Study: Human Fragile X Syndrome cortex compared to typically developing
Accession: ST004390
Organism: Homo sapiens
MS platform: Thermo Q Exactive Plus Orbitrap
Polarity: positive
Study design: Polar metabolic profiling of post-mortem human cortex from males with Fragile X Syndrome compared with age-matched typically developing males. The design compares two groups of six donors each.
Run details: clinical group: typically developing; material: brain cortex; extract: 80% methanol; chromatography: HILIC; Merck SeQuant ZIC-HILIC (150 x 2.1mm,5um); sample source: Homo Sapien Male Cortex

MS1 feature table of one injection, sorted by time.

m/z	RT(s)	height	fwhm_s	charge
142.142	379	4.5e4	28	-
288.155	379	4.3e4	19	-
217.033	379	3.9e4	10	-
157.061	381	4.3e5	19	-
316.284	381	6.3e4	51	-
185.184	381	5.2e4	28	-
160.060	382	4.9e5	22	-
284.961	382	6.5e4	38	-
188.105	382	5.1e4	10	-
428.287	382	4.4e4	16	-
194.118	384	4.8e5	149	-
343.161	384	1.3e5	28	-
105.074	384	1.2e5	22	-
120.066	384	1.2e5	33	-
111.056	384	1.0e5	43	-
866.943	384	7.4e4	35	-
414.271	384	6.2e4	17	-
175.131	384	5.7e4	38	-
216.030	385	5.7e5	35	-
217.068	385	1.1e5	22	-
224.113	385	6.3e4	25	-
217.082	385	5.8e4	26	-
261.121	385	4.7e4	33	-
148.097	386	3.2e5	22	-
109.076	386	1.2e5	27	-
114.055	386	1.1e5	52	-
148.043	386	8.8e4	36	-
882.890	386	7.1e4	26	2
209.090	386	6.1e4	14	-
373.160	386	6.0e4	13	-
286.237	386	5.8e4	42	-
297.242	386	4.9e4	14	-
198.124	388	2.2e5	20	-
193.095	388	1.1e5	35	-
203.103	388	9.5e4	32	-
154.134	388	8.4e4	22	-
133.061	388	6.4e4	20	-
156.102	388	5.9e4	35	-
100.022	389	2.5e5	41	-
218.121	389	2.2e5	32	-
938.965	389	1.2e5	16	-
160.133	389	7.5e4	22	-
190.077	389	7.2e4	12	-
171.090	389	7.1e4	20	-
95.086	389	6.0e4	33	-
213.084	391	3.2e5	32	-
160.097	391	2.3e5	23	-
358.160	391	1.0e5	26	-
113.060	391	8.7e4	35	-
216.123	391	8.1e4	30	-
127.087	391	6.4e4	36	-
164.128	391	6.1e4	16	-
118.091	392	2.5e5	22	-
196.064	392	7.0e4	12	-
296.124	392	5.6e4	22	-
148.023	392	5.5e4	20	-
95.050	392	4.9e4	19	-
203.053	392	4.9e4	13	-
84.081	394	4.6e5	29	-
129.102	394	3.0e5	61	-
257.074	394	2.9e5	17	-
118.083	394	2.7e5	6	-
174.087	394	1.2e5	16	-
356.218	394	9.7e4	16	-
298.161	394	8.9e4	9	-
786.163	394	8.4e4	32	-
283.033	394	5.8e4	12	-
109.101	394	4.9e4	14	-
332.193	394	4.4e4	7	-
313.150	395	1.3e5	25	-
274.092	395	5.9e4	19	-
292.127	395	5.7e4	7	-
455.167	395	5.6e4	14	-
257.134	395	5.2e4	10	-
162.050	397	3.3e5	19	-
186.087	397	2.4e5	25	-
479.089	397	1.5e5	13	-
374.213	397	1.3e5	10	-
851.728	397	1.3e5	22	3
212.085	397	1.2e5	46	-
73.078	397	1.1e5	20	-
213.094	397	1.1e5	84	-
274.140	397	9.4e4	36	-
303.095	397	6.6e4	22	-
197.005	398	2.2e5	19	-
639.048	398	2.0e5	27	-
851.394	398	1.9e5	19	-
327.056	398	1.7e5	13	-
119.083	398	1.7e5	20	-
222.108	398	1.3e5	23	-
243.095	398	1.1e5	23	-
273.048	398	1.0e5	17	-
205.101	398	7.9e4	16	-
122.027	398	6.4e4	13	-
221.113	399	3.3e5	35	1
172.112	399	2.7e5	12	-
269.111	399	2.2e5	30	-
238.074	399	1.2e5	17	-
212.087	399	1.1e5	10	-
488.394	399	1.0e5	16	-
118.100	399	9.2e4	14	-
190.997	399	9.2e4	17	-
228.171	399	6.1e4	42	-
289.176	399	5.8e4	22	-
164.074	399	5.6e4	14	-
127.050	399	5.5e4	7	-
119.086	401	5.4e5	105	-
153.041	401	5.0e5	22	-
246.108	401	4.3e5	17	-
166.072	401	2.9e5	20	-
281.113	401	2.1e5	30	-
243.134	401	1.7e5	16	-
247.074	401	1.5e5	22	-
270.168	401	1.4e5	37	-
212.978	401	1.2e5	16	-
147.047	401	1.1e5	16	-
477.212	401	1.0e5	27	-
581.263	401	9.4e4	22	-
118.095	401	7.4e4	14	-
427.218	401	7.0e4	35	-
331.161	401	6.3e4	22	-
176.128	402	2.1e5	20	-
118.092	402	1.8e5	19	-
851.061	402	1.5e5	23	-
254.653	402	1.2e5	35	-
397.255	402	8.4e4	26	-
252.048	402	7.6e4	38	-
140.011	402	7.0e4	49	-
176.992	402	6.4e4	10	-
155.010	404	2.1e5	16	-
638.300	404	1.6e5	17	-
187.071	404	1.0e5	26	-
198.974	404	1.0e5	16	-
249.096	404	7.7e4	14	-
124.041	404	6.6e4	16	-
638.798	405	2.7e5	12	-
219.080	405	2.6e5	22	-
210.196	407	6.1e5	211	-
90.092	407	4.0e5	19	-
856.441	407	1.4e5	10	-
271.143	407	1.1e5	75	-
190.127	407	1.1e5	20	-
169.058	407	8.4e4	20	-
283.126	407	7.8e4	30	-
72.045	407	6.9e4	53	-
156.042	408	5.8e5	12	-
141.139	408	5.3e5	125	-
184.181	408	4.7e5	124	-
589.172	408	4.0e5	14	1
279.093	408	3.9e5	7	-
137.107	408	3.3e5	13	-
140.126	408	2.7e5	79	-
167.154	408	2.3e5	78	-
143.118	408	2.1e5	7	-
160.035	408	1.8e5	19	-
122.097	408	1.5e5	65	-
125.108	408	1.3e5	79	-
126.092	408	1.3e5	22	-
120.102	408	1.3e5	40	-
517.168	408	1.2e5	22	-
168.069	408	1.1e5	42	-
581.758	408	8.5e4	16	-
146.092	408	8.3e4	16	-
183.149	408	8.2e4	100	-
89.071	408	8.2e4	75	-
328.063	408	5.8e4	14	-
71.063	410	1.1e5	16	-
639.298	410	1.0e5	32	-
300.155	410	9.9e4	35	-
89.060	410	8.0e4	75	-
153.060	411	2.7e5	19	-
315.166	411	1.2e5	23	-
171.138	411	1.0e5	153	-
153.054	411	1.0e5	22	-
245.149	411	9.0e4	20	-
368.166	411	8.3e4	9	-
127.087	411	6.8e4	10	-
539.329	411	6.4e4	23	-
211.105	412	2.5e5	19	-
293.135	412	1.8e5	26	-
172.133	412	1.5e5	29	-
126.103	412	1.0e5	20	-
158.093	412	6.5e4	22	-
319.114	414	2.5e5	30	-
638.549	414	2.4e5	35	-
327.158	414	1.8e5	23	-
290.160	414	1.5e5	27	-
275.117	414	1.5e5	19	-
98.060	414	1.1e5	45	-
135.030	414	1.0e5	23	-
220.093	414	8.0e4	10	-
233.149	414	6.6e4	13	-
156.102	414	6.4e4	10	-
116.111	415	2.4e5	20	-
138.053	415	1.8e5	19	-
95.086	415	7.5e4	56	-
111.056	415	7.3e4	10	-
116.058	417	5.1e5	13	-
116.078	417	3.3e5	17	-
116.081	417	2.4e5	14	-
